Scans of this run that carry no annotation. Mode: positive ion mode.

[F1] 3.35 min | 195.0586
195.059 / 31
139.031 / 5
138.028 / 100
123.002 / 13
111.030 / 1
111.013 / 1
110.028 / 23
108.995 / 3
83.011 / 6
68.991 / 1

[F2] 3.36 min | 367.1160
365.170 / 9
365.138 / 6
350.119 / 5
348.115 / 4
324.111 / 6
307.100 / 4
305.081 / 5
302.075 / 4
280.113 / 5
258.090 / 4
256.072 / 4
252.080 / 5
245.075 / 4
208.073 / 4
202.058 / 4
195.057 / 6
188.042 / 18
179.090 / 4
164.009 / 10
163.006 / 100
160.041 / 4
145.995 / 4
144.992 / 17
136.034 / 5
135.005 / 15
120.040 / 6
107.006 / 4
80.984 / 4

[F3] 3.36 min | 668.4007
666.308 / 48
666.248 / 27
665.334 / 25
665.276 / 27
539.289 / 13
538.287 / 38
510.289 / 13
426.200 / 16
425.194 / 100
398.203 / 20
397.199 / 84
313.106 / 13
312.104 / 72
285.109 / 12
284.103 / 19
241.056 / 10
227.150 / 19
199.152 / 20
195.057 / 11
191.041 / 8
177.023 / 9
163.004 / 22
150.056 / 8
137.022 / 8
136.038 / 10
120.040 / 18
110.028 / 12
86.048 / 83

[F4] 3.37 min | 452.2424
452.236 / 9
450.224 / 10
450.181 / 11
450.151 / 7
449.207 / 6
434.151 / 4
432.173 / 3
408.188 / 4
363.190 / 7
271.124 / 6
227.090 / 14
225.097 / 3
222.076 / 8
198.118 / 4
197.100 / 14
195.059 / 7
192.076 / 4
163.005 / 8
159.056 / 8
156.042 / 10
155.058 / 4
150.055 / 4
137.022 / 4
120.040 / 6
111.030 / 5
110.028 / 100
86.048 / 10
80.983 / 7

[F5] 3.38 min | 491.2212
491.215 / 7
489.223 / 7
331.165 / 4
330.163 / 29
329.160 / 100
312.152 / 6
311.148 / 37
309.130 / 5
307.158 / 7
293.136 / 22
291.118 / 6
267.117 / 9
265.100 / 4
251.118 / 5
249.104 / 6
237.070 / 4
219.124 / 5
213.065 / 7
199.046 / 4
195.057 / 5
194.060 / 5
161.027 / 5
149.024 / 5
148.012 / 6
147.008 / 48
145.065 / 4
137.021 / 5
120.039 / 4

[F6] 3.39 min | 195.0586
195.059 / 30
139.031 / 5
138.028 / 100
123.002 / 12
110.028 / 22
108.996 / 3
83.011 / 6
68.991 / 1

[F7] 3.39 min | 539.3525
537.219 / 5
536.220 / 4
522.328 / 2
410.238 / 7
409.235 / 30
383.242 / 2
382.243 / 8
381.237 / 28
297.145 / 6
296.143 / 42
269.148 / 3
268.145 / 18
245.101 / 2
227.149 / 6
200.154 / 2
199.152 / 14
195.057 / 4
183.045 / 5
163.007 / 2
156.043 / 2
155.047 / 7
137.021 / 3
131.079 / 5
120.040 / 3
110.025 / 3
87.051 / 5
86.048 / 100
80.984 / 2

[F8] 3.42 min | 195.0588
195.059 / 29
139.032 / 5
138.028 / 100
123.002 / 14
111.030 / 2
111.011 / 1
110.028 / 23
108.996 / 4
83.011 / 5

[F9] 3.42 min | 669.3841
667.297 / 11
667.264 / 12
666.290 / 8
666.244 / 7
539.289 / 9
538.284 / 20
510.290 / 5
426.198 / 27
425.194 / 100
399.206 / 5
398.202 / 25
397.198 / 77
313.105 / 9
312.103 / 67
284.106 / 14
246.168 / 6
245.164 / 33
241.056 / 9
227.153 / 11
199.152 / 12
185.096 / 4
183.120 / 3
163.004 / 11
157.099 / 6
136.037 / 5
120.039 / 4
87.052 / 7
86.048 / 83

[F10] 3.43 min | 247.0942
245.105 / 45
245.073 / 11
230.081 / 42
229.073 / 100
213.073 / 16
203.078 / 10
202.089 / 9
202.060 / 14
189.046 / 9
188.075 / 11
188.044 / 8
187.055 / 11
176.040 / 16
175.041 / 15
148.039 / 9
146.025 / 9
145.013 / 12
135.053 / 33
133.027 / 8
126.999 / 12
123.003 / 9
121.034 / 9
108.985 / 15
96.983 / 14
91.005 / 15
85.016 / 11
80.985 / 10
68.979 / 11

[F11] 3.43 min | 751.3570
751.356 / 100
749.382 / 3
749.324 / 2
749.260 / 2
748.390 / 2
748.333 / 2
449.162 / 1
397.175 / 1
384.154 / 1
286.154 / 1
249.100 / 1
248.098 / 2
247.094 / 3
229.130 / 1
229.082 / 1
211.119 / 1
211.065 / 1
195.056 / 1
163.006 / 2
159.059 / 1
145.014 / 1
142.048 / 1
136.037 / 1
126.998 / 1
120.039 / 1
110.029 / 1
86.048 / 2
70.012 / 1

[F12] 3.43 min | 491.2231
489.235 / 16
489.201 / 16
488.211 / 9
488.169 / 9
330.165 / 28
329.160 / 100
312.153 / 6
311.151 / 24
308.138 / 7
293.135 / 20
282.090 / 6
267.117 / 7
249.102 / 7
219.123 / 14
207.086 / 15
195.058 / 11
187.051 / 5
179.087 / 7
172.074 / 8
161.025 / 6
158.083 / 8
148.011 / 7
147.008 / 51
137.020 / 7
136.039 / 6
120.039 / 11
110.026 / 7
86.048 / 11

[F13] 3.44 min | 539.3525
537.222 / 13
536.316 / 7
536.232 / 7
536.189 / 8
410.235 / 5
409.237 / 22
382.243 / 10
381.239 / 27
297.148 / 10
296.144 / 36
268.146 / 17
227.149 / 8
214.080 / 3
199.152 / 11
197.100 / 4
195.059 / 15
183.046 / 8
177.023 / 4
163.006 / 8
156.043 / 3
155.046 / 5
136.040 / 6
120.039 / 7
110.027 / 7
87.052 / 7
86.048 / 100
83.997 / 3
80.983 / 4

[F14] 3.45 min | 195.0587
195.059 / 31
139.031 / 5
138.028 / 100
123.002 / 13
111.030 / 1
111.013 / 1
110.028 / 24
108.997 / 3
83.011 / 6

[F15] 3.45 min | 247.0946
245.106 / 63
230.081 / 37
229.073 / 100
218.093 / 15
215.055 / 26
213.077 / 14
204.052 / 20
202.094 / 14
202.060 / 16
201.074 / 30
199.048 / 11
190.059 / 15
187.060 / 16
175.051 / 16
174.059 / 13
173.047 / 11
161.073 / 12
160.045 / 21
159.057 / 11
148.041 / 21
146.024 / 12
136.038 / 11
135.054 / 25
130.027 / 12
129.030 / 14
123.006 / 12
118.022 / 13
80.984 / 14

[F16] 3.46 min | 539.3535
537.225 / 8
536.210 / 8
410.239 / 5
409.236 / 16
382.243 / 4
381.239 / 19
297.146 / 7
296.143 / 38
269.145 / 3
268.146 / 21
246.165 / 8
245.163 / 34
230.091 / 3
227.149 / 8
199.151 / 16
197.101 / 4
195.059 / 10
183.045 / 8
170.122 / 4
166.019 / 3
155.047 / 6
137.023 / 3
136.037 / 4
132.063 / 6
120.040 / 5
110.029 / 4
87.051 / 6
86.048 / 100

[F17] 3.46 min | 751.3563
751.360 / 100
749.385 / 6
749.336 / 7
749.302 / 7
748.455 / 5
748.293 / 6
622.311 / 3
525.243 / 2
492.223 / 2
384.150 / 2
382.187 / 2
381.234 / 2
345.140 / 2
342.172 / 2
253.116 / 2
244.072 / 3
211.116 / 2
195.056 / 3
191.043 / 2
184.074 / 2
183.119 / 3
177.023 / 2
163.009 / 4
156.041 / 2
136.036 / 2
110.028 / 3
98.050 / 2
86.048 / 4

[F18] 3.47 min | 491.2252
489.206 / 38
488.201 / 22
488.139 / 11
474.210 / 10
474.171 / 11
330.164 / 24
329.161 / 100
312.153 / 14
311.147 / 21
293.134 / 22
267.119 / 11
245.104 / 14
233.105 / 11
231.089 / 11
219.125 / 11
207.086 / 35
195.059 / 32
187.051 / 11
179.087 / 18
177.024 / 11
163.005 / 12
147.008 / 48
137.021 / 17
136.038 / 15
120.040 / 20
110.027 / 18
86.048 / 13
80.983 / 11

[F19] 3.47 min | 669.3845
667.397 / 15
667.336 / 39
667.280 / 33
667.254 / 31
666.286 / 40
578.293 / 13
539.291 / 14
538.285 / 28
426.198 / 32
425.193 / 99
409.234 / 37
398.203 / 29
397.197 / 100
338.193 / 43
312.104 / 69
310.196 / 13
284.107 / 18
245.163 / 43
241.064 / 13
227.152 / 21
207.038 / 13
199.151 / 15
195.061 / 24
163.006 / 38
120.042 / 25
115.045 / 15
110.028 / 16
86.048 / 83

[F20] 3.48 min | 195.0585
195.059 / 31
153.068 / 1
152.060 / 1
139.031 / 6
138.028 / 100
137.033 / 3
123.002 / 12
111.032 / 1
111.011 / 1
110.028 / 23
108.997 / 4
83.011 / 5
68.992 / 1

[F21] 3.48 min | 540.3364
538.273 / 2
538.209 / 3
410.238 / 3
409.235 / 13
382.243 / 3
381.238 / 15
297.146 / 5
296.143 / 24
269.148 / 2
268.146 / 14
246.167 / 3
245.163 / 25
227.151 / 7
200.156 / 2
199.153 / 15
196.067 / 1
195.059 / 4
183.046 / 8
170.123 / 2
163.007 / 2
155.046 / 8
137.024 / 1
132.065 / 3
120.039 / 1
87.051 / 5
86.048 / 100
83.996 / 1
80.983 / 1

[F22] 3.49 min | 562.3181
562.321 / 100
560.225 / 6
559.328 / 2
559.276 / 4
559.213 / 4
451.234 / 2
450.233 / 14
449.229 / 58
448.249 / 2
431.221 / 2
403.223 / 8
358.185 / 3
337.144 / 5
336.139 / 20
318.125 / 4
317.142 / 2
290.132 / 2
245.090 / 5
227.086 / 4
221.103 / 2
207.085 / 9
195.056 / 4
177.024 / 3
163.005 / 4
136.036 / 3
120.038 / 4
110.028 / 6
86.048 / 3

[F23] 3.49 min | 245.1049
245.104 / 69
243.090 / 22
243.048 / 13
230.079 / 87
229.071 / 100
227.061 / 12
226.062 / 14
215.052 / 35
213.077 / 14
201.080 / 12
200.079 / 18
200.040 / 17
199.064 / 15
189.045 / 12
187.057 / 24
184.047 / 14
174.058 / 16
172.049 / 12
160.042 / 17
147.052 / 14
146.026 / 16
136.037 / 12
135.055 / 32
134.022 / 15
133.039 / 15
129.029 / 12
121.036 / 13
80.983 / 20

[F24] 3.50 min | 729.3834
727.336 / 34
727.294 / 28
726.442 / 8
726.354 / 25
726.270 / 23
484.309 / 8
372.179 / 20
314.194 / 11
261.138 / 11
246.095 / 21
245.090 / 100
244.109 / 8
233.141 / 22
233.105 / 8
227.078 / 10
202.062 / 8
195.059 / 9
184.077 / 9
163.006 / 23
159.057 / 9
156.041 / 9
136.039 / 10
121.042 / 8
120.040 / 38
110.026 / 9
86.048 / 21
80.984 / 9
70.011 / 8

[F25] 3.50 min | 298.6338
297.113 / 95
296.111 / 100
296.075 / 26
283.064 / 27
282.093 / 38
281.109 / 28
281.084 / 34
280.075 / 27
270.095 / 24
256.107 / 23
256.073 / 23
255.090 / 29
255.072 / 24
254.092 / 27
252.081 / 30
241.068 / 32
227.078 / 25
214.057 / 24
210.068 / 25
204.075 / 39
202.058 / 24
188.038 / 29
186.059 / 26
162.056 / 25
160.041 / 27
137.020 / 43
134.057 / 24
126.016 / 29

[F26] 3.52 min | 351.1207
349.206 / 4
349.177 / 4
349.138 / 9
335.112 / 4
325.143 / 5
308.110 / 5
306.099 / 4
291.115 / 3
283.086 / 3
282.092 / 3
281.103 / 3
280.115 / 13
248.113 / 12
218.092 / 3
217.073 / 4
204.040 / 3
190.059 / 3
188.041 / 7
162.057 / 4
149.023 / 3
148.012 / 7
147.008 / 100
136.038 / 4
122.020 / 3
120.038 / 3
119.008 / 20
107.005 / 3
91.007 / 7

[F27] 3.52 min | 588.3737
586.342 / 10
586.274 / 29
586.241 / 26
585.269 / 39
457.277 / 10
393.129 / 6
359.205 / 11
358.200 / 44
329.168 / 6
261.139 / 9
246.108 / 23
245.105 / 100
233.141 / 8
231.146 / 6
229.131 / 27
226.094 / 13
218.107 / 12
217.108 / 55
211.118 / 21
195.059 / 9
183.120 / 10
168.105 / 9
163.005 / 7
159.057 / 7
136.038 / 9
120.040 / 19
110.027 / 8
86.047 / 8

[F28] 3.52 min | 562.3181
562.319 / 100
560.230 / 20
559.234 / 12
537.231 / 5
450.234 / 12
449.228 / 55
431.220 / 5
403.221 / 8
358.184 / 7
336.139 / 15
317.140 / 5
267.112 / 5
245.090 / 25
243.101 / 5
227.089 / 9
211.115 / 5
207.085 / 25
200.044 / 5
196.104 / 6
195.059 / 10
191.041 / 9
177.021 / 6
166.052 / 5
163.007 / 5
159.055 / 5
120.040 / 12
110.027 / 15
86.047 / 6

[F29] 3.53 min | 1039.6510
1039.657 / 100
1037.530 / 23
1037.470 / 22
1037.387 / 13
1036.536 / 17
1036.474 / 28
1036.391 / 13
907.622 / 20
906.610 / 23
795.527 / 13
794.526 / 26
793.531 / 55
681.439 / 13
680.436 / 50
609.393 / 33
591.390 / 23
510.324 / 36
492.313 / 13
439.201 / 22
409.271 / 20
393.237 / 14
385.236 / 12
381.275 / 10
310.197 / 31
273.089 / 11
211.117 / 13
163.005 / 25
86.047 / 17

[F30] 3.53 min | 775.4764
773.463 / 51
773.355 / 53
773.236 / 16
772.462 / 100
772.346 / 37
452.287 / 15
451.288 / 38
424.289 / 14
345.165 / 12
342.224 / 13
338.194 / 32
325.170 / 14
310.197 / 15
281.199 / 12
258.093 / 12
245.092 / 11
226.095 / 21
211.115 / 17
195.058 / 14
184.078 / 12
177.022 / 13
163.006 / 25
156.043 / 19
140.106 / 13
136.037 / 18
120.039 / 23
110.028 / 15
86.048 / 40

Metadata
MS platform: impact HD
This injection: material: ground coffee culture extract; time: day 1; run type: medium control; extract: 50% methanol in water
Title: Paenibacillus and Pseudomonas | coffee culture | MS POS
Keywords: Coffee, Microbial culture
MassIVE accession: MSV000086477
